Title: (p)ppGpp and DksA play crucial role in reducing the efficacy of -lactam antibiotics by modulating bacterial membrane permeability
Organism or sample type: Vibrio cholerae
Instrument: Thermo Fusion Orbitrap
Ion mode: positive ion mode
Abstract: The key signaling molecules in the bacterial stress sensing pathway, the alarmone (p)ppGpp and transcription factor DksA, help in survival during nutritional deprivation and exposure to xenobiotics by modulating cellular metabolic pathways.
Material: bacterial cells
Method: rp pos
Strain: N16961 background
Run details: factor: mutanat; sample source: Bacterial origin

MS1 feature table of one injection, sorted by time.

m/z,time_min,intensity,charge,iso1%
106.992,1.99,1.2e4,-,-
169.086,1.99,7.5e3,-,-
520.139,1.99,6.6e3,-,-
237.184,1.99,5.8e3,-,-
140.033,1.99,5.6e3,-,-
187.097,1.99,5.0e3,-,-
95.061,1.99,3.8e3,-,-
119.086,2.02,1.6e4,-,-
129.055,2.02,7.4e3,-,-
100.039,2.02,4.7e3,-,-
136.076,2.02,4.0e3,-,-
223.096,2.02,3.6e3,-,-
259.104,2.05,2.5e4,-,-
299.295,2.05,1.0e4,-,-
374.103,2.05,1.0e4,-,-
284.267,2.05,9.8e3,-,-
170.081,2.05,7.5e3,-,-
205.122,2.05,6.0e3,-,-
272.267,2.05,4.8e3,-,-
136.105,2.05,4.1e3,-,-
167.107,2.08,1.6e4,-,-
82.073,2.08,1.5e4,-,-
149.045,2.08,1.0e4,-,-
278.183,2.08,5.4e3,-,-
87.044,2.11,1.9e4,-,-
139.050,2.11,1.1e4,-,-
255.081,2.11,1.1e4,-,-
307.190,2.11,6.5e3,-,-
430.089,2.11,6.3e3,-,-
128.115,2.11,6.2e3,-,-
223.160,2.11,6.1e3,-,-
197.117,2.11,5.3e3,-,-
464.132,2.11,4.9e3,-,-
105.003,2.14,2.6e4,-,-
141.015,2.14,1.0e4,-,-
361.172,2.14,6.0e3,-,-
145.086,2.14,5.4e3,-,-
203.107,2.14,5.1e3,-,-
142.131,2.14,5.1e3,-,-
236.209,2.14,4.7e3,-,-
161.981,2.14,3.6e3,-,-
117.102,2.14,3.3e3,-,-
217.118,2.17,2.2e4,-,-
202.986,2.17,1.8e4,-,-
101.023,2.17,1.6e4,-,-
218.959,2.17,1.2e4,-,-
115.039,2.17,1.0e4,-,-
174.991,2.17,7.7e3,-,-
421.322,2.17,6.7e3,-,-
187.009,2.17,6.4e3,-,-
188.116,2.17,6.0e3,-,-
594.158,2.17,5.4e3,-,-
158.081,2.17,4.2e3,-,-
174.128,2.17,4.2e3,-,-
394.347,2.17,3.9e3,-,-
202.180,2.20,3.3e4,-,-
77.060,2.20,1.2e4,-,-
122.068,2.20,1.0e4,-,-
282.279,2.20,4.8e3,-,-
160.097,2.20,4.4e3,-,-
171.174,2.23,1.4e4,-,-
247.227,2.23,6.8e3,-,-
286.090,2.23,6.8e3,-,-
228.030,2.23,6.6e3,-,-
270.251,2.23,4.1e3,-,-
231.196,2.23,4.0e3,-,-
281.051,2.26,1.2e4,-,-
193.122,2.26,7.6e3,-,-
163.148,2.26,7.0e3,-,-
213.923,2.26,5.3e3,-,-
267.268,2.26,5.2e3,-,-
143.082,2.26,5.0e3,-,-
124.120,2.26,4.4e3,-,-
253.180,2.26,3.7e3,-,-
112.076,2.29,4.4e3,-,-
115.050,2.29,4.0e3,-,-
183.101,2.32,8.0e3,-,-
221.084,2.32,7.6e3,-,-
93.013,2.32,6.0e3,-,-
229.180,2.32,5.9e3,-,-
128.115,2.32,5.7e3,-,-
158.003,2.32,4.2e3,-,-
158.126,2.32,4.0e3,-,-
301.059,2.32,3.6e3,-,-
348.070,2.35,9.0e3,-,-
239.095,2.35,8.5e3,-,-
100.084,2.35,8.2e3,-,-
142.167,2.35,5.9e3,-,-
227.164,2.35,5.6e3,-,-
239.149,2.35,4.6e3,-,-
392.288,2.35,4.5e3,-,-
163.039,2.35,4.3e3,-,-
130.131,2.35,4.3e3,-,-
257.211,2.35,3.4e3,-,-
79.054,2.38,9.1e3,-,-
278.573,2.38,7.3e3,-,-
187.169,2.38,5.9e3,-,-
302.172,2.38,5.0e3,-,-
207.211,2.38,4.3e3,-,-
148.060,2.38,4.1e3,-,-
343.994,2.41,2.8e4,-,-
283.033,2.41,1.6e4,-,-
383.034,2.41,1.1e4,-,-
542.058,2.41,9.6e3,-,-
579.043,2.41,8.5e3,-,-
578.035,2.41,8.1e3,-,-
352.036,2.41,7.4e3,-,-
166.094,2.41,6.0e3,-,-
105.935,2.41,5.9e3,-,-
361.046,2.41,5.7e3,-,-
107.951,2.41,5.2e3,-,-
189.112,2.41,4.7e3,-,-
336.970,2.41,4.3e3,-,-
464.131,2.41,4.1e3,-,-
313.052,2.44,2.2e4,-,-
269.161,2.44,1.5e4,-,-
325.017,2.44,1.5e4,-,-
334.973,2.44,1.3e4,-,-
573.099,2.44,1.0e4,-,-
569.087,2.44,9.0e3,-,-
243.232,2.44,6.9e3,-,-
258.251,2.44,6.5e3,-,-
165.127,2.44,6.1e3,-,-
203.128,2.44,5.0e3,-,-
173.080,2.44,3.7e3,-,-
345.002,2.47,2.1e4,-,-
513.105,2.47,1.5e4,-,-
315.040,2.47,1.3e4,-,-
237.184,2.47,6.9e3,-,-
187.097,2.47,5.9e3,-,-
172.141,2.47,5.1e3,-,-
111.055,2.47,4.8e3,-,-
143.997,2.47,4.4e3,-,-
631.076,2.47,4.2e3,-,-
433.010,2.50,4.2e3,-,-
163.060,2.50,3.8e3,-,-
136.953,2.52,1.7e4,-,-
535.188,2.52,1.4e4,-,-
227.237,2.52,1.2e4,-,-
163.018,2.52,1.2e4,-,-
135.945,2.52,9.9e3,-,-
165.164,2.52,6.8e3,-,-
129.054,2.52,6.6e3,-,-
344.111,2.55,7.2e3,-,-
139.039,2.55,3.5e3,-,-
141.066,2.58,6.4e3,-,-
161.117,2.58,6.0e3,-,-
250.201,2.58,5.5e3,-,-
191.179,2.58,5.1e3,-,-
153.054,2.58,4.4e3,-,-
391.109,2.61,1.6e4,-,-
199.206,2.61,1.5e4,-,-
146.938,2.61,9.0e3,-,-
201.185,2.61,6.1e3,-,-
97.008,2.61,5.0e3,-,-
449.122,2.61,4.1e3,-,-
167.972,2.64,1.0e4,-,-
107.049,2.64,8.5e3,-,-
149.133,2.64,7.9e3,-,-
290.135,2.64,7.4e3,-,-
193.121,2.64,7.0e3,-,-
136.105,2.64,4.5e3,-,-
213.923,2.64,4.1e3,-,-
300.262,2.64,3.7e3,-,-
123.044,2.67,1.2e4,-,-
246.145,2.67,1.2e4,-,-
129.055,2.67,7.3e3,-,-
520.139,2.67,7.1e3,-,-
139.139,2.67,5.5e3,-,-
197.117,2.67,3.6e3,-,-
136.076,2.70,3.9e4,-,-
356.069,2.70,1.1e4,-,-
197.190,2.70,1.1e4,-,-
110.105,2.70,9.3e3,-,-
125.133,2.70,8.4e3,-,-
137.060,2.70,7.6e3,-,-
286.282,2.70,5.9e3,-,-
174.128,2.70,5.9e3,-,-
241.253,2.70,3.6e3,-,-
71.049,2.73,1.0e4,-,-
96.089,2.73,5.5e3,-,-
267.196,2.73,5.2e3,-,-
95.049,2.73,4.3e3,-,-
151.975,2.73,4.1e3,-,-
115.087,2.73,3.7e3,-,-
176.971,2.73,3.7e3,-,-
185.190,2.76,1.4e4,-,-
256.235,2.76,1.1e4,-,-
357.067,2.76,8.5e3,-,-
153.055,2.76,5.6e3,-,-
431.068,2.76,5.3e3,-,-
302.172,2.76,5.0e3,-,-
130.131,2.76,4.7e3,-,-
280.097,2.76,4.6e3,-,-
316.133,2.76,3.6e3,-,-
390.111,2.79,2.0e4,-,-
375.095,2.79,1.6e4,-,-
362.139,2.79,6.4e3,-,-
131.107,2.79,5.8e3,-,-
278.183,2.79,5.8e3,-,-
375.102,2.79,5.6e3,-,-
213.123,2.79,4.7e3,-,-
205.987,2.79,3.2e3,-,-
165.091,2.82,4.2e4,-,-
463.146,2.82,1.5e4,-,-
161.012,2.82,1.1e4,-,-
225.043,2.82,7.2e3,-,-
115.039,2.82,7.1e3,-,-
179.107,2.82,6.0e3,-,-
203.107,2.82,4.9e3,-,-
203.143,2.82,4.8e3,-,-
243.196,2.82,4.5e3,-,-
151.009,2.82,4.4e3,-,-
406.146,2.82,3.9e3,-,-
118.943,2.85,3.7e4,-,-
130.965,2.85,2.5e4,-,-
163.940,2.85,1.6e4,-,-
169.159,2.85,1.3e4,-,-
108.081,2.85,8.3e3,-,-
146.974,2.85,6.3e3,-,-
83.049,2.85,4.8e3,-,-
145.035,2.85,4.4e3,-,-
163.075,2.85,4.0e3,-,-
181.071,2.85,3.9e3,-,-
149.961,2.88,4.0e4,-,-
177.956,2.88,3.1e4,-,-
219.134,2.88,2.6e4,-,-
152.997,2.88,1.5e4,-,-
141.091,2.88,1.5e4,-,-
260.197,2.88,1.0e4,-,-
183.101,2.88,9.5e3,-,-
184.969,2.88,8.6e3,-,-
149.096,2.88,8.0e3,-,-
267.232,2.88,5.5e3,-,-
241.205,2.88,4.8e3,-,-
332.288,2.88,4.6e3,-,-
256.160,2.88,4.1e3,-,-
229.143,2.88,3.8e3,-,-
191.972,2.91,1.3e4,-,-
455.407,2.91,7.8e3,-,-
323.064,2.91,6.0e3,-,-
195.967,2.91,5.5e3,-,-
131.951,2.91,5.2e3,-,-
106.004,2.91,5.0e3,-,-
142.167,2.91,4.7e3,-,-
288.156,2.91,4.7e3,-,-
308.081,2.94,1.7e4,-,-
132.998,2.94,1.3e4,-,-
164.948,2.94,1.2e4,-,-
229.216,2.94,1.1e4,-,-
173.154,2.94,1.1e4,-,-
317.182,2.94,4.9e3,-,-
383.168,2.94,4.4e3,-,-
259.092,2.97,4.2e4,1,11
260.161,2.97,9.0e3,-,-
247.129,2.97,6.2e3,-,-
157.047,2.97,5.7e3,-,-
116.017,2.97,5.3e3,-,-
226.159,2.97,4.7e3,-,-
233.150,3.00,1.4e4,-,-
281.074,3.00,1.1e4,-,-
175.133,3.00,5.7e3,-,-
282.279,3.00,4.9e3,-,-
207.159,3.00,4.2e3,-,-
213.923,3.00,4.0e3,-,-
154.084,3.03,1.4e4,-,-
406.353,3.03,1.3e4,-,-
392.337,3.03,1.2e4,-,-
418.316,3.03,8.8e3,-,-
179.143,3.03,8.5e3,-,-
203.179,3.03,7.4e3,-,-
161.096,3.03,7.0e3,-,-
90.063,3.03,5.6e3,-,-
225.149,3.03,5.3e3,-,-
179.106,3.03,4.9e3,-,-
250.188,3.03,4.1e3,-,-
143.997,3.06,5.0e3,-,-
265.216,3.06,3.8e3,-,-
130.965,3.09,2.0e4,-,-
159.138,3.09,1.3e4,-,-
75.081,3.09,1.1e4,-,-
297.279,3.09,5.9e3,-,-
158.081,3.09,5.7e3,-,-
308.583,3.09,4.9e3,-,-
236.209,3.09,4.8e3,-,-
139.039,3.09,4.7e3,-,-
95.049,3.09,4.5e3,-,-
112.084,3.09,4.1e3,-,-
239.237,3.12,7.4e3,-,-
166.986,3.12,6.8e3,-,-
237.185,3.12,6.8e3,-,-
81.045,3.12,5.8e3,-,-
173.080,3.12,4.4e3,-,-
313.114,3.12,4.2e3,-,-
136.076,3.12,3.5e3,-,-
613.159,3.15,4.3e4,1,24
273.108,3.15,8.5e3,-,-
86.105,3.15,6.3e3,-,-
227.164,3.15,5.9e3,-,-
177.007,3.15,5.7e3,-,-
139.050,3.15,5.0e3,-,-
189.001,3.15,5.0e3,-,-
242.220,3.15,4.5e3,-,-
245.949,3.15,4.2e3,-,-
97.008,3.15,4.2e3,-,-
431.086,3.15,4.1e3,-,-
155.134,3.15,3.7e3,-,-
217.216,3.17,3.9e4,-,-
220.064,3.17,1.9e4,-,-
635.141,3.17,9.1e3,-,-
291.119,3.20,3.4e4,-,-
163.112,3.20,1.2e4,-,-
374.103,3.20,8.7e3,-,-
300.061,3.20,7.3e3,-,-
468.102,3.20,6.0e3,-,-
223.097,3.20,5.2e3,-,-
130.131,3.20,4.3e3,-,-
428.382,3.20,4.3e3,-,-
145.035,3.20,4.0e3,-,-
226.098,3.20,3.4e3,-,-
196.178,3.20,3.2e3,-,-
372.106,3.23,4.1e4,-,-
165.091,3.23,4.0e4,-,-
120.981,3.23,2.5e4,-,-
93.070,3.23,9.8e3,-,-
211.206,3.23,7.9e3,-,-
278.117,3.23,7.2e3,-,-
206.198,3.23,5.2e3,-,-
194.162,3.23,4.6e3,-,-
256.160,3.23,4.6e3,-,-
197.117,3.23,3.8e3,-,-
127.050,3.26,2.4e4,-,-
141.091,3.26,1.4e4,-,-
99.044,3.26,1.2e4,-,-
183.101,3.26,1.1e4,-,-
91.039,3.26,8.9e3,-,-
375.188,3.26,7.6e3,-,-
250.201,3.26,5.6e3,-,-
270.251,3.26,5.2e3,-,-
93.013,3.26,4.7e3,-,-
177.127,3.26,4.6e3,-,-
177.992,3.29,1.3e4,-,-
316.133,3.29,5.2e3,-,-
383.168,3.29,4.6e3,-,-
156.146,3.32,7.6e3,-,-
115.039,3.32,7.3e3,-,-
179.107,3.32,5.3e3,-,-
469.099,3.32,5.1e3,-,-
219.211,3.32,3.7e3,-,-
165.091,3.35,4.3e4,-,-
111.023,3.35,2.0e4,-,-
249.185,3.35,1.7e4,-,-
169.047,3.35,1.7e4,-,-
255.268,3.35,1.4e4,-,-
248.967,3.35,8.4e3,-,-
211.133,3.35,5.6e3,-,-
151.975,3.35,4.6e3,-,-
237.185,3.35,4.4e3,-,-
112.076,3.35,4.3e3,-,-
95.061,3.35,3.9e3,-,-
161.133,3.35,3.7e3,-,-
158.126,3.35,3.4e3,-,-
199.095,3.35,3.1e3,-,-
129.055,3.38,1.6e4,-,-
151.075,3.38,1.5e4,-,-
111.044,3.38,1.1e4,-,-
117.055,3.38,6.9e3,-,-
175.148,3.38,4.6e3,-,-
241.253,3.38,4.5e3,-,-
113.019,3.38,4.0e3,-,-
215.139,3.41,3.4e4,-,-
306.081,3.41,2.4e4,-,-
118.050,3.41,7.6e3,-,-
373.081,3.41,6.8e3,-,-
100.112,3.41,5.2e3,-,-
594.158,3.41,4.6e3,-,-
141.066,3.41,4.1e3,-,-
121.086,3.44,4.1e4,-,-
141.091,3.44,1.5e4,-,-
276.155,3.44,1.3e4,-,-
159.969,3.44,9.1e3,-,-
288.225,3.44,6.9e3,-,-
318.166,3.44,6.8e3,-,-
119.070,3.44,5.5e3,-,-
321.319,3.44,4.3e3,-,-
153.054,3.44,4.2e3,-,-
160.097,3.44,4.1e3,-,-
257.211,3.44,4.1e3,-,-
150.006,3.44,3.6e3,-,-
183.174,3.47,1.6e4,-,-
463.131,3.47,1.6e4,1,31
227.938,3.47,1.3e4,-,-
259.093,3.47,9.0e3,-,-
176.985,3.47,8.4e3,-,-
208.178,3.47,7.0e3,-,-
117.102,3.47,3.9e3,-,-
152.969,3.47,3.8e3,-,-
187.169,3.47,3.8e3,-,-
97.065,3.50,1.7e4,-,-
375.188,3.50,1.0e4,-,-
